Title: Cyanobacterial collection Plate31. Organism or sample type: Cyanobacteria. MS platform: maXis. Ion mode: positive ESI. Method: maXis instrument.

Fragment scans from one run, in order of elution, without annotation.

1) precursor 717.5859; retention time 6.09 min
m/z 150.095 9; 312.174 10; 317.205 22; 336.250 40; 339.198 9; 350.266 76; 351.260 31; 373.217 11; 388.284 29; 389.281 21; 390.297 100; 391.300 54; 392.316 19; 394.256 16; 402.269 13; 405.259 12; 406.251 32; 409.255 10

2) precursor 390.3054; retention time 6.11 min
m/z 121.103 49; 123.044 42; 130.986 44; 157.017 49; 217.088 43; 221.166 43; 241.122 46; 283.132 44; 294.240 81; 305.217 44; 317.210 44; 332.224 48; 342.241 53; 343.233 91; 350.233 100; 370.271 44; 372.753 45; 388.274 97

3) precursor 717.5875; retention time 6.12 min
m/z 261.208 9; 283.162 8; 318.204 14; 318.970 9; 336.247 28; 337.254 12; 342.237 9; 343.247 9; 350.268 54; 351.270 26; 359.761 9; 388.278 35; 390.295 100; 391.303 52; 394.170 8; 401.131 9; 406.260 10; 407.291 10

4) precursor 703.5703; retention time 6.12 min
m/z 150.090 9; 177.059 9; 292.266 9; 296.258 18; 303.321 9; 317.209 14; 336.253 39; 337.252 22; 350.267 37; 378.216 12; 379.245 13; 380.133 22; 388.285 15; 389.283 11; 390.294 100; 391.302 34; 394.257 12; 553.258 9

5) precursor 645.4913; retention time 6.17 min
m/z 233.149 2; 239.161 2; 263.162 2; 310.274 1; 317.218 3; 318.242 3; 332.223 8; 333.224 3; 334.234 12; 335.130 2; 335.239 4; 336.136 1; 336.251 100; 337.255 8; 338.261 2; 350.230 10; 350.267 15; 351.265 2

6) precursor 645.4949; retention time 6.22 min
m/z 221.152 3; 233.150 2; 312.256 2; 318.235 3; 319.230 2; 332.220 16; 333.222 4; 334.237 14; 335.124 13; 335.239 2; 336.122 2; 336.252 100; 337.253 17; 338.255 3; 350.228 7; 350.267 8; 351.227 2; 351.258 3

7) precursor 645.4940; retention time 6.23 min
m/z 233.153 5; 310.269 1; 316.229 4; 317.210 2; 318.240 4; 332.220 12; 333.223 4; 334.234 11; 335.125 10; 335.234 2; 336.131 2; 336.251 100; 337.255 16; 338.255 2; 350.231 6; 350.269 9; 351.227 2; 351.265 2

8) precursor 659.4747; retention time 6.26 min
m/z 233.150 10; 318.241 4; 332.216 10; 333.218 2; 334.234 6; 335.125 8; 336.250 100; 337.253 12; 343.146 11; 344.150 4; 345.129 2; 345.196 2; 347.206 2; 349.237 4; 350.230 29; 350.266 45; 351.232 4; 351.267 10

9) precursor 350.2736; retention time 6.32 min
m/z 79.993 9; 107.087 9; 108.008 8; 152.068 8; 157.127 8; 210.071 8; 232.137 12; 233.151 100; 234.110 8; 234.152 20; 239.162 11; 239.254 8; 247.205 10; 332.257 20; 334.239 13; 344.385 8; 348.257 14; 348.675 8

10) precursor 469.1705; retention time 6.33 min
m/z 91.057 64; 149.027 80; 164.045 64; 177.125 69; 209.088 65; 223.168 62; 236.883 73; 251.085 78; 256.194 73; 257.146 66; 265.088 69; 324.253 62; 367.129 100; 368.132 64; 389.439 66; 425.207 62; 466.316 64; 467.281 65

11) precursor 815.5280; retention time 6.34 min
m/z 150.122 8; 188.059 9; 190.043 8; 259.076 10; 262.109 9; 265.143 11; 337.250 8; 351.268 9; 362.284 10; 375.174 9; 469.164 13; 485.152 9; 489.337 9; 490.345 9; 501.247 10; 505.145 9; 538.109 9; 815.517 100

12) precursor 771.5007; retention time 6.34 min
m/z 121.105 42; 161.079 41; 226.960 43; 261.181 43; 318.249 50; 336.255 100; 362.919 45; 416.125 46; 429.235 42; 435.043 47; 444.265 51; 446.252 65; 461.334 79; 469.136 42; 480.323 47; 690.324 44; 756.511 45; 767.515 59

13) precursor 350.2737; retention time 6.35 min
m/z 170.096 10; 184.101 10; 203.969 10; 204.150 16; 232.140 11; 233.151 100; 234.152 12; 239.168 10; 249.143 11; 249.166 11; 263.164 18; 281.020 10; 322.675 10; 330.274 10; 332.276 11; 340.757 11; 347.877 15; 348.210 17

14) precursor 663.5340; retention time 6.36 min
m/z 164.027 2; 233.155 5; 234.153 2; 296.250 2; 318.236 3; 333.257 2; 334.229 2; 335.125 3; 336.251 100; 337.255 16; 338.254 2; 350.266 56; 350.868 2; 351.233 8; 351.270 20; 352.236 4; 352.268 3; 383.225 2

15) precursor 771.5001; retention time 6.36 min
m/z 146.092 42; 211.128 37; 259.019 37; 265.091 37; 297.143 44; 310.231 56; 336.253 92; 341.202 53; 346.157 38; 365.158 38; 375.217 41; 384.234 38; 443.256 45; 448.282 54; 459.219 38; 461.330 100; 462.318 50; 767.644 42

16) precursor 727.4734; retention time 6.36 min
m/z 237.119 6; 252.055 6; 258.129 6; 263.173 6; 282.250 6; 296.267 7; 306.136 6; 333.195 6; 336.254 15; 339.256 6; 351.269 8; 376.217 6; 397.233 17; 398.243 9; 399.253 10; 448.297 7; 641.386 6; 727.463 100

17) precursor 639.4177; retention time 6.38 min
m/z 200.006 49; 227.140 50; 263.173 44; 296.258 70; 298.231 48; 311.276 65; 324.294 45; 327.208 45; 327.249 46; 336.248 55; 337.261 46; 350.228 64; 350.277 99; 364.272 100; 440.912 44; 444.782 55; 522.827 44; 553.304 63

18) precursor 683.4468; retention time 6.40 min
m/z 182.086 33; 299.069 29; 334.243 40; 336.250 100; 337.244 35; 339.192 36; 350.231 71; 350.267 79; 362.181 30; 364.305 30; 366.258 52; 370.222 31; 372.202 54; 372.247 32; 406.249 35; 469.162 54; 581.102 31; 681.466 49

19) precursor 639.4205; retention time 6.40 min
m/z 140.055 50; 156.928 49; 215.128 45; 223.162 51; 297.272 50; 310.275 74; 311.274 63; 327.226 52; 332.216 58; 336.246 100; 337.226 53; 350.262 47; 357.206 51; 364.047 48; 365.265 50; 370.205 49; 613.883 46; 637.729 54

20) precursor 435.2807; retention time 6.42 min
m/z 111.118 60; 123.080 43; 124.124 38; 193.122 100; 194.136 90; 200.174 40; 210.105 47; 220.081 42; 237.117 41; 308.260 41; 318.235 48; 321.245 38; 328.297 51; 336.246 74; 337.256 38; 350.215 57; 393.759 48; 433.218 52

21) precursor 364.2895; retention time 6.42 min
m/z 151.089 30; 155.170 29; 157.122 32; 183.076 32; 221.148 39; 244.204 30; 247.133 35; 275.105 31; 283.122 30; 285.242 32; 297.265 34; 323.751 39; 341.712 34; 344.218 32; 347.260 32; 348.289 29; 349.161 44; 362.238 100

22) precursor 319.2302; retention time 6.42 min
m/z 116.150 24; 121.100 23; 133.104 25; 135.115 30; 140.149 23; 147.115 26; 163.126 30; 169.113 27; 171.117 27; 223.097 37; 225.807 27; 239.162 24; 263.234 23; 273.181 24; 300.689 27; 301.224 27; 303.231 27; 317.206 100

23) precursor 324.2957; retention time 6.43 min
m/z 91.054 24; 95.080 28; 109.100 25; 114.149 26; 116.109 25; 117.026 24; 131.946 30; 133.009 26; 170.124 30; 191.150 28; 201.065 25; 207.209 41; 225.225 33; 230.995 25; 304.238 26; 305.230 25; 306.276 100; 322.227 39

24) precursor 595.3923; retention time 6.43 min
m/z 190.040 43; 243.121 49; 279.201 51; 282.243 43; 283.143 47; 296.259 57; 313.217 47; 318.224 48; 319.225 46; 321.242 52; 331.159 45; 336.256 100; 353.182 52; 364.284 85; 372.238 60; 389.918 50; 502.834 53; 509.274 59

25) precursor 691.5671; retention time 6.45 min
m/z 191.021 6; 229.076 6; 283.226 6; 336.249 34; 347.214 8; 350.267 90; 351.268 18; 352.246 9; 363.217 46; 364.169 7; 364.280 100; 365.284 33; 366.285 15; 368.225 7; 374.034 6; 376.213 10; 378.295 6; 382.258 8

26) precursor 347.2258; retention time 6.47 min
m/z 121.107 26; 127.037 27; 128.062 28; 148.956 29; 159.114 28; 179.069 32; 187.145 26; 204.187 27; 225.126 28; 232.144 28; 233.151 100; 292.228 28; 305.262 34; 307.136 29; 314.366 27; 320.262 30; 339.226 28; 345.204 37

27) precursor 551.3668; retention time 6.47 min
m/z 145.067 39; 155.066 40; 160.082 34; 171.054 31; 214.114 39; 239.158 52; 259.101 32; 264.129 37; 271.142 42; 287.155 32; 336.254 91; 337.255 76; 358.231 32; 360.887 31; 396.200 30; 465.240 100; 466.241 35; 522.262 38

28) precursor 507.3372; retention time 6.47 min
m/z 125.057 81; 163.088 79; 171.062 76; 215.102 70; 234.073 79; 251.129 97; 281.153 84; 315.033 73; 321.131 71; 372.201 73; 373.299 100; 391.287 68; 395.467 71; 407.181 83; 452.292 79; 473.386 97; 501.162 68; 504.822 81

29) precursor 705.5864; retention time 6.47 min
m/z 109.086 3; 205.152 3; 226.139 3; 242.772 3; 296.261 3; 316.161 3; 323.178 3; 336.247 6; 350.264 6; 363.213 22; 364.220 3; 364.281 100; 365.284 24; 365.336 3; 366.285 6; 371.159 3; 378.251 3; 437.284 3

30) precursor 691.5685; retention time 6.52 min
m/z 182.076 4; 220.876 2; 271.018 2; 281.090 3; 320.925 3; 329.897 2; 332.262 3; 336.254 6; 347.219 3; 350.266 45; 351.268 12; 352.214 4; 364.281 100; 365.284 26; 380.251 3; 406.234 2; 415.213 3; 634.439 3

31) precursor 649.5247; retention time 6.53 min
m/z 94.092 2; 123.852 2; 165.061 2; 301.139 2; 310.266 3; 311.364 2; 318.239 5; 324.289 17; 325.291 3; 332.223 4; 333.215 3; 334.237 3; 336.251 100; 337.255 19; 338.264 3; 350.263 6; 364.283 11; 365.292 3

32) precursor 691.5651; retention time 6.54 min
m/z 229.078 2; 249.181 3; 318.253 3; 324.305 2; 332.265 3; 335.193 3; 336.249 9; 347.218 3; 348.243 3; 350.265 48; 351.269 14; 352.279 3; 362.238 2; 364.281 100; 365.283 18; 366.287 5; 378.257 3; 630.446 4

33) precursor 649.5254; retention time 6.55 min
m/z 202.995 3; 221.160 3; 304.223 3; 305.165 4; 308.200 3; 318.239 5; 320.254 4; 324.290 14; 325.292 5; 335.370 3; 336.180 4; 336.251 100; 337.254 23; 338.258 5; 351.275 3; 359.248 3; 364.281 16; 365.274 7

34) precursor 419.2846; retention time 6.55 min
m/z 112.064 65; 135.081 60; 171.114 79; 177.165 65; 185.139 79; 191.086 65; 249.111 73; 304.956 87; 320.272 73; 334.183 61; 343.281 63; 351.307 65; 354.264 63; 361.269 65; 361.780 71; 371.237 61; 385.342 65; 417.254 100

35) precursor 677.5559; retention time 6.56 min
m/z 249.183 1; 318.236 4; 322.245 1; 334.242 2; 335.118 1; 336.250 71; 337.254 20; 338.260 2; 350.268 2; 364.281 100; 365.284 24; 366.244 1; 366.283 5

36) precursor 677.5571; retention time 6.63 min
m/z 249.183 2; 263.162 1; 291.193 1; 318.241 2; 334.234 1; 336.250 86; 337.255 21; 338.258 3; 346.272 2; 347.281 1; 350.260 1; 364.282 100; 365.285 24; 366.290 4; 367.294 1

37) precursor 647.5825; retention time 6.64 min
m/z 111.080 3; 142.087 12; 143.088 4; 173.130 3; 222.224 3; 304.228 8; 309.225 3; 318.058 3; 324.290 100; 325.292 25; 326.305 3; 336.250 46; 337.253 17; 340.990 3; 350.257 7; 364.278 17; 365.284 3; 404.411 3

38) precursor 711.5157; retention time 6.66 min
m/z 116.109 3; 170.929 3; 176.144 3; 249.183 3; 251.185 4; 324.289 3; 364.281 100; 365.283 64; 366.287 47; 367.236 14; 367.290 9; 368.235 6; 370.210 8; 371.164 3; 371.217 4; 372.210 6; 386.261 4; 426.904 3

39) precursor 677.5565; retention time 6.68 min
m/z 221.152 1; 318.240 2; 324.295 1; 334.227 1; 336.251 92; 337.254 19; 338.258 2; 346.269 3; 364.282 100; 365.285 23; 366.289 5; 367.292 1

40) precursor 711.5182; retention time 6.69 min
m/z 131.084 3; 249.178 3; 336.237 3; 346.278 3; 347.284 5; 348.286 4; 361.274 3; 364.282 100; 365.285 72; 366.288 49; 367.234 4; 367.289 6; 368.299 3; 370.211 15; 371.208 5; 372.212 5; 372.285 5; 373.229 3

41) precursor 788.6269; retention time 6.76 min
m/z 232.135 4; 318.246 3; 346.234 3; 364.283 29; 365.286 7; 386.273 3; 394.238 4; 429.309 4; 445.301 5; 446.320 9; 447.249 4; 447.319 100; 448.322 36; 449.252 6; 449.325 10; 451.396 3; 453.267 3; 461.296 3

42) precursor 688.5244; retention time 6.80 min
m/z 324.295 5; 334.236 3; 336.252 5; 343.261 3; 345.236 4; 347.216 9; 348.225 5; 348.316 3; 349.229 3; 350.266 16; 351.262 4; 362.228 3; 363.961 3; 364.281 100; 365.283 19; 366.278 6; 381.255 3; 517.904 4

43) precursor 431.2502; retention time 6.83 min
m/z 122.946 7; 133.948 6; 140.964 7; 147.114 11; 249.157 7; 254.139 7; 317.208 6; 334.236 16; 337.687 6; 345.189 8; 364.281 100; 364.740 7; 365.286 23; 366.285 9; 388.197 6; 396.206 7; 419.777 7; 429.331 12

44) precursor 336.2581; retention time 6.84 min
m/z 162.066 6; 165.123 12; 168.007 5; 181.167 5; 207.153 6; 221.147 10; 252.134 6; 257.995 6; 269.984 6; 285.835 6; 307.838 6; 316.739 7; 318.235 11; 321.061 6; 326.321 6; 330.755 6; 334.162 7; 334.236 100

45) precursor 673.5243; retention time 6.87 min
m/z 73.033 1; 179.024 1; 182.073 2; 221.150 2; 249.183 1; 324.290 8; 325.292 5; 331.222 2; 332.219 36; 333.222 9; 334.233 3; 335.234 2; 336.249 49; 337.254 4; 347.754 1; 364.282 100; 365.285 17; 366.286 3

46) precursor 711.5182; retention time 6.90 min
m/z 249.183 1; 334.237 2; 364.282 100; 365.285 19; 366.283 3; 370.211 19; 371.215 3; 372.209 6; 373.213 1

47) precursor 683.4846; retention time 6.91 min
m/z 221.148 5; 332.219 44; 333.223 15; 334.232 12; 336.251 100; 337.255 26; 338.256 5; 339.144 3; 341.261 4; 342.273 4; 347.218 4; 364.283 11; 365.284 5; 366.273 5; 370.213 44; 371.211 9; 372.209 17; 373.213 3

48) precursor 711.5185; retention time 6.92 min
m/z 221.151 1; 334.234 4; 335.237 1; 346.268 2; 364.282 100; 365.284 22; 366.265 6; 367.265 2; 370.211 19; 371.215 3; 372.209 7; 373.208 2

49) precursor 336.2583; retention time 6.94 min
m/z 97.101 7; 157.881 8; 159.016 8; 163.098 7; 171.051 8; 174.129 7; 178.162 8; 182.077 7; 209.056 8; 230.947 8; 236.931 7; 245.178 8; 278.233 7; 281.156 7; 314.733 8; 318.235 14; 327.240 8; 334.232 100

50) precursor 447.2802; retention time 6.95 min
m/z 237.118 24; 246.126 22; 309.201 25; 332.220 23; 342.227 23; 347.273 26; 350.717 23; 353.189 23; 364.289 29; 366.256 27; 367.297 21; 368.255 21; 369.665 26; 370.214 100; 371.209 63; 372.203 23; 377.269 27; 380.272 35

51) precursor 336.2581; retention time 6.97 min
m/z 74.007 6; 108.111 6; 111.082 7; 127.007 7; 159.122 7; 165.165 7; 172.938 8; 182.836 9; 221.146 7; 227.109 8; 236.010 7; 237.161 7; 249.831 7; 255.070 7; 263.201 7; 283.165 8; 305.369 7; 334.234 100

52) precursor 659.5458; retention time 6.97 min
m/z 249.178 2; 309.206 3; 318.239 100; 319.241 24; 320.247 4; 330.219 2; 334.233 7; 335.239 2; 346.270 3; 364.281 88; 365.283 22; 366.260 14; 367.262 5; 368.265 1; 370.211 12; 371.211 3; 372.207 7; 373.208 2

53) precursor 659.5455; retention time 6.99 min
m/z 193.909 2; 203.190 2; 296.253 2; 297.267 2; 318.239 100; 319.244 16; 321.237 2; 325.781 2; 334.233 8; 335.238 4; 346.270 4; 361.236 3; 363.222 2; 364.282 68; 365.283 25; 366.264 12; 367.262 4; 657.432 2

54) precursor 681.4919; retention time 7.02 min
m/z 45.927 1; 51.037 1; 60.920 1; 260.767 1; 269.005 1; 278.791 1; 297.692 1; 315.231 1; 318.015 1; 318.304 100; 319.306 20; 320.307 4; 321.317 2; 371.300 1; 386.301 3; 613.610 15; 614.613 7; 615.619 2

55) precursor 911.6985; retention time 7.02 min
m/z 318.304 100; 319.307 26; 320.315 3; 321.244 6; 321.315 1; 322.245 1; 612.097 1; 613.613 33; 614.617 17; 615.620 3; 616.545 2; 616.609 1; 617.553 2

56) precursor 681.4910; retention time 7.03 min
m/z 58.956 1; 172.819 2; 179.183 1; 196.920 1; 245.206 1; 297.319 1; 298.143 1; 318.305 100; 319.307 23; 320.316 2; 320.904 1; 366.318 1; 370.304 2; 389.243 1; 390.245 1; 481.564 1; 613.618 11; 614.617 10

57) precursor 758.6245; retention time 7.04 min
m/z 247.200 4; 296.319 29; 297.319 8; 315.295 33; 315.797 11; 318.301 4; 324.299 5; 462.952 100; 463.452 63; 463.952 18; 464.455 4; 464.947 4; 610.604 59; 611.108 44; 611.610 15; 612.114 8; 629.581 17; 630.586 7

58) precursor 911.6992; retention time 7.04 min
m/z 318.305 100; 319.308 23; 320.311 5; 321.245 6; 336.315 3; 463.952 2; 613.616 31; 614.619 14; 615.617 2; 616.554 2; 618.502 1

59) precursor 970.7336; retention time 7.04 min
m/z 318.304 98; 319.305 5; 334.272 15; 335.276 6; 352.285 23; 353.284 6; 380.289 100; 381.292 26; 382.302 9; 398.303 20; 399.289 6; 400.293 6; 416.320 6; 613.615 23; 675.598 90; 676.599 48; 677.601 7; 681.622 7

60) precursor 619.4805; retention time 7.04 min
m/z 239.171 3; 296.318 20; 297.319 7; 318.303 46; 319.309 100; 320.311 83; 321.247 5; 321.314 28; 322.319 4; 324.356 13; 325.360 4; 470.939 13; 471.439 7; 471.942 9; 472.438 4; 615.620 3; 616.625 16; 617.633 3

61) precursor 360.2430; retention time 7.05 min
m/z 57.982 2; 67.008 3; 125.156 3; 128.094 4; 131.105 3; 152.086 3; 171.109 3; 220.959 3; 224.032 3; 266.745 3; 315.214 3; 315.238 5; 315.792 3; 318.304 100; 319.306 36; 320.314 3; 336.315 3; 338.320 3

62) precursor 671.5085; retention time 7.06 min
m/z 110.934 2; 292.313 3; 296.260 3; 309.184 3; 317.751 2; 318.242 52; 319.246 9; 334.209 7; 356.296 3; 372.203 3; 376.248 100; 376.326 4; 377.084 2; 377.253 28; 378.301 9; 379.307 5; 380.277 7; 460.258 3

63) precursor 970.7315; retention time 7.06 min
m/z 318.241 24; 325.118 5; 334.208 11; 352.219 19; 377.178 5; 380.213 100; 381.218 16; 382.220 7; 386.236 12; 398.222 30; 399.225 12; 416.235 9; 613.499 9; 675.466 86; 676.467 45; 677.473 12; 678.466 5; 679.431 6

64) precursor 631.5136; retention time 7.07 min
m/z 161.887 3; 221.151 4; 259.119 3; 261.872 2; 277.132 2; 296.261 5; 296.702 3; 318.243 58; 319.246 10; 332.242 3; 334.218 71; 335.218 15; 336.252 100; 337.258 26; 338.009 3; 338.302 3; 485.884 6; 486.889 3

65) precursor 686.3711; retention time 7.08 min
m/z 223.167 3; 247.955 3; 270.191 3; 296.259 16; 297.265 4; 318.242 100; 319.244 35; 320.249 7; 321.175 5; 389.169 5; 389.233 8; 390.224 3; 391.107 34; 391.239 6; 392.109 12; 396.171 3; 409.119 3; 614.496 3

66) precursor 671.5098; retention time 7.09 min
m/z 211.201 5; 296.256 11; 318.240 33; 319.244 13; 322.186 6; 352.214 9; 362.274 6; 370.229 8; 372.210 7; 373.214 9; 374.234 6; 375.252 32; 376.247 100; 377.248 31; 378.298 52; 379.303 18; 380.216 6; 380.278 10

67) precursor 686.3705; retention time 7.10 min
m/z 275.093 3; 296.258 18; 297.262 5; 318.240 100; 319.244 32; 320.246 5; 321.183 4; 322.183 5; 323.200 4; 336.249 5; 377.221 3; 387.249 4; 389.232 6; 390.174 3; 390.296 4; 391.108 36; 392.113 13; 393.125 3

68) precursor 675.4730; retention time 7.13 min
m/z 226.038 12; 297.257 14; 318.240 70; 319.243 22; 330.207 10; 334.204 15; 334.285 7; 336.246 33; 360.285 10; 364.282 24; 376.248 19; 376.278 17; 378.298 100; 379.300 34; 380.205 11; 380.277 21; 476.762 8; 527.904 8

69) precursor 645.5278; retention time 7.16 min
m/z 221.012 2; 239.069 2; 268.227 2; 291.165 3; 296.260 11; 297.264 4; 298.260 2; 318.240 29; 319.243 5; 320.250 2; 334.241 2; 336.250 4; 349.245 2; 350.089 2; 350.266 100; 351.270 24; 352.266 3; 352.275 2

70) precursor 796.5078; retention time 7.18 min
m/z 271.199 10; 281.183 5; 297.177 8; 318.240 5; 321.181 28; 322.185 8; 339.181 7; 353.206 13; 381.200 50; 382.209 13; 441.222 21; 442.230 6; 473.256 6; 501.243 100; 502.252 33; 503.258 9; 504.356 5; 505.366 8

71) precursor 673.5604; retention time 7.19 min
m/z 249.187 5; 296.261 6; 318.240 48; 319.242 9; 320.258 13; 334.211 9; 336.247 5; 350.263 25; 351.265 7; 364.279 7; 376.276 17; 377.243 5; 377.280 7; 378.296 100; 379.298 39; 380.232 6; 380.273 6; 381.268 9

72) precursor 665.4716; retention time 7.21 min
m/z 296.257 19; 318.240 91; 319.244 24; 320.253 54; 321.258 30; 334.236 34; 335.246 15; 336.250 33; 350.266 32; 351.274 18; 364.282 83; 365.283 57; 366.264 54; 367.277 18; 368.279 17; 370.211 100; 371.213 28; 372.204 31

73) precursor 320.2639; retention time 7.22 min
m/z 318.241 100

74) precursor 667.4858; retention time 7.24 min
m/z 221.159 13; 296.259 13; 297.247 10; 318.240 57; 319.247 13; 320.257 47; 321.266 19; 336.247 10; 350.258 8; 365.283 9; 366.264 9; 367.263 9; 368.258 9; 370.212 100; 371.222 16; 372.208 36; 376.257 15; 377.231 9
